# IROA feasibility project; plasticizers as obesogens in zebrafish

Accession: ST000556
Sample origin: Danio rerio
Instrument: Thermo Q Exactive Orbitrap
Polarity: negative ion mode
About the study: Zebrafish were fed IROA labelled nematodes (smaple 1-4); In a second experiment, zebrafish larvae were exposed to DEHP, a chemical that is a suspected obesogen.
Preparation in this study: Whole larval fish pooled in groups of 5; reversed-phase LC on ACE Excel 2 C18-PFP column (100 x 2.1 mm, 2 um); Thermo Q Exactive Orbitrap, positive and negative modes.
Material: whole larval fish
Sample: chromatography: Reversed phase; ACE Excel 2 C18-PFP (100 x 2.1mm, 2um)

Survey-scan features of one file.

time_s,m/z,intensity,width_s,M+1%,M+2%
531,192.067,7.0e4,2,15,-
532,201.077,1.1e5,2,9,-
532,200.128,5.7e4,2,13,-
532,176.952,2.4e4,89,-,-
533,201.114,3.3e4,3,9,-
533,317.196,2.4e4,2,13,-
533,259.119,2.1e4,3,-,-
533,176.960,4.3e4,88,-,-
533,135.045,2.8e4,3,-,-
533,231.124,2.5e4,4,-,-
533,261.135,1.6e5,2,13,-
533,333.155,2.1e4,7,14,-
533,329.122,2.1e4,2,-,-
533,271.118,2.0e4,5,-,-
534,317.124,2.9e4,2,-,-
534,112.989,5.7e4,6,-,-
534,215.092,3.1e4,3,-,-
534,321.155,2.1e4,2,-,-
535,319.139,2.1e4,2,-,-
535,317.161,6.9e4,2,15,-
536,361.223,5.6e4,3,23,-
537,310.930,8.1e4,87,-,-
537,387.203,2.0e4,3,-,-
537,178.948,6.5e4,89,-,-
537,92.025,5.4e4,4,-,-
537,88.003,6.5e4,27,-,-
539,92.025,5.3e4,2,-,-
539,151.040,3.2e4,8,-,-
540,229.107,3.7e4,2,14,-
540,273.134,2.5e4,5,-,-
540,231.124,3.8e4,2,-,-
540,345.155,2.3e4,3,21,-
540,199.097,4.2e4,2,7,-
541,173.082,6.4e4,3,8,-
541,333.154,3.7e4,3,17,-
541,112.979,2.1e4,4,-,-
542,241.107,2.2e4,4,-,-
542,112.998,7.0e4,6,-,-
542,317.161,4.8e4,3,16,-
543,305.161,3.4e4,3,23,-
543,372.902,2.3e4,87,-,-
543,155.071,2.5e4,3,-,-
543,197.963,3.2e4,85,-,-
544,166.924,5.9e4,88,-,-
544,149.024,3.6e4,18,-,-
544,231.087,2.3e4,2,-,-
545,199.097,1.3e5,3,12,-
546,93.007,3.7e4,18,-,-
546,92.025,5.7e4,7,4,-
546,128.959,2.0e4,139,-,-
546,391.198,2.4e4,5,21,-
547,375.201,2.7e4,4,27,-
548,264.106,3.7e4,3,25,-
549,340.113,3.2e4,3,-,-
549,302.083,2.7e4,2,20,-
549,272.125,8.8e4,3,-,-
549,241.110,6.5e4,4,-,-
549,310.102,5.6e4,2,-,-
549,305.161,4.9e4,3,17,-
551,112.989,6.2e4,7,-,-
551,363.203,3.5e4,3,21,-
551,227.093,2.7e4,2,-,-
551,164.035,2.4e4,2,-,-
551,321.154,2.5e4,5,-,-
551,273.134,2.5e4,2,-,-
551,251.130,2.1e4,2,-,-
552,333.154,2.8e4,2,-,-
552,319.131,2.5e4,3,21,-
553,252.137,2.6e4,2,-,-
554,243.124,6.3e4,2,16,-
554,253.145,3.0e4,3,21,-
554,271.050,8.0e4,2,14,-
554,92.025,6.1e4,11,-,-
554,125.097,2.3e4,2,-,-
554,277.067,5.7e4,2,17,-
554,339.036,2.4e4,2,-,-
554,347.123,7.0e4,2,25,-
554,231.932,2.1e4,88,15,-
554,112.979,2.1e4,4,-,-
555,361.139,5.7e4,2,23,-
555,170.944,2.6e4,88,-,-
556,151.040,2.4e4,3,-,-
556,163.116,4.2e4,2,-,-
556,239.092,2.4e4,4,-,-
556,378.919,4.8e4,87,-,-
557,315.146,2.2e4,5,-,-
558,112.998,7.7e4,50,-,-
558,171.103,7.1e4,3,11,-
558,145.087,6.6e4,9,-,-
558,93.007,3.7e4,23,-,-
558,229.107,2.4e4,3,-,-
558,179.035,3.1e4,3,-,-
558,391.230,2.7e4,2,-,-
559,231.124,2.2e4,3,-,-
560,259.118,1.1e5,3,13,-
560,317.019,2.0e4,4,-,-
561,273.134,2.8e4,3,7,-
561,85.004,1.5e5,16,-,-
563,199.097,4.9e4,3,14,-
563,243.124,3.5e4,7,17,-
565,236.096,3.0e4,2,-,-
566,215.092,1.1e5,2,11,-
566,229.144,2.6e4,7,-,-
567,92.025,6.0e4,17,-,-
568,403.228,3.3e4,2,-,-
568,239.092,3.0e4,3,-,-
568,169.087,2.8e4,8,-,-
568,259.118,2.2e4,3,-,-
569,343.213,7.1e4,5,20,-
569,198.086,2.4e4,2,-,-
569,273.134,2.3e4,3,-,-
570,227.092,1.4e5,3,14,-
570,257.102,4.6e4,3,19,-
571,90.998,2.5e4,39,-,-
572,112.989,5.1e4,3,-,-
572,473.223,2.7e4,2,22,-
572,221.082,4.8e4,2,14,-
572,481.241,2.8e4,3,-,-
573,189.017,2.2e4,3,-,-
573,201.114,5.3e4,2,13,-
573,425.215,3.7e4,2,-,-
575,129.976,7.4e4,88,-,-
575,243.124,6.8e4,2,14,-
575,140.986,6.3e4,89,-,-
576,306.918,2.4e4,80,-,-
577,92.025,6.2e4,5,-,-
577,90.998,2.5e4,5,-,-
577,335.135,2.0e4,3,-,-
577,469.242,4.8e4,3,-,-
577,461.224,4.5e4,3,26,-
577,471.148,2.7e4,3,25,-
579,104.954,6.6e4,88,-,-
579,273.134,5.1e4,2,15,-
579,213.114,2.6e4,3,9,-
579,343.213,3.5e4,3,20,-
579,88.988,1.4e5,12,-,-
579,248.960,1.2e5,87,-,-
579,112.989,6.3e4,9,-,-
579,93.007,3.7e4,15,-,-
580,85.004,1.4e5,5,-,-
580,481.241,2.6e4,2,-,-
581,245.103,2.3e4,2,-,-
582,159.102,1.0e5,3,8,-
582,235.117,2.6e4,2,-,-
582,237.113,9.1e4,3,12,-
582,171.103,6.7e4,15,-,-
582,199.097,2.7e4,3,7,-
583,145.052,6.1e4,3,-,-
583,114.990,3.8e4,88,-,-
583,90.998,2.4e4,8,-,-
584,85.004,1.4e5,11,-,-
584,257.139,9.1e4,3,19,-
584,189.113,3.9e4,16,12,-
584,193.090,3.4e4,3,-,-
584,92.025,6.5e4,13,-,-
584,144.045,4.0e4,2,-,-
585,289.129,2.8e4,3,22,-
585,446.906,2.4e4,87,-,-
586,93.007,3.7e4,3,-,-
587,309.100,3.1e4,2,9,-
588,273.134,7.1e4,2,13,-
588,90.998,2.3e4,10,-,-
589,245.139,6.3e4,3,14,-
589,379.196,2.0e4,2,-,-
589,384.936,2.6e4,83,-,-
590,88.988,6.2e4,2,-,-
590,213.114,3.0e4,3,-,-
592,223.095,8.8e4,2,13,-
592,257.139,5.7e4,4,15,-
592,146.966,2.6e4,47,-,-
592,283.119,1.9e4,2,-,-
592,83.024,1.1e5,9,-,-
592,316.947,5.9e4,86,-,-
593,92.007,8.3e4,56,-,-
593,343.213,3.9e4,3,19,-
594,187.134,3.7e4,3,8,-
594,238.931,2.9e4,87,-,-
594,245.139,2.4e4,3,19,-
594,403.197,2.0e4,6,-,-
595,151.040,8.9e4,2,7,-
596,88.988,7.7e4,7,-,-
596,92.025,6.3e4,3,-,-
596,228.994,3.2e4,25,-,-
597,199.008,8.3e4,4,9,34
597,112.989,6.2e4,10,-,-
597,271.008,3.4e4,3,7,-
597,253.108,2.7e4,3,-,-
597,277.024,9.4e4,4,10,-
597,97.059,4.5e4,3,6,-
597,304.082,5.8e4,3,-,-
597,208.031,3.0e4,3,-,-
597,150.002,2.7e4,4,-,-
598,415.111,3.4e4,2,26,-
598,241.107,5.5e4,3,17,-
599,112.979,2.0e4,4,-,-
599,273.134,2.6e4,2,-,-
599,444.159,7.4e4,1,-,-
599,93.007,4.2e4,12,-,-
599,484.081,3.3e4,1,-,-
599,406.065,2.0e4,1,-,-
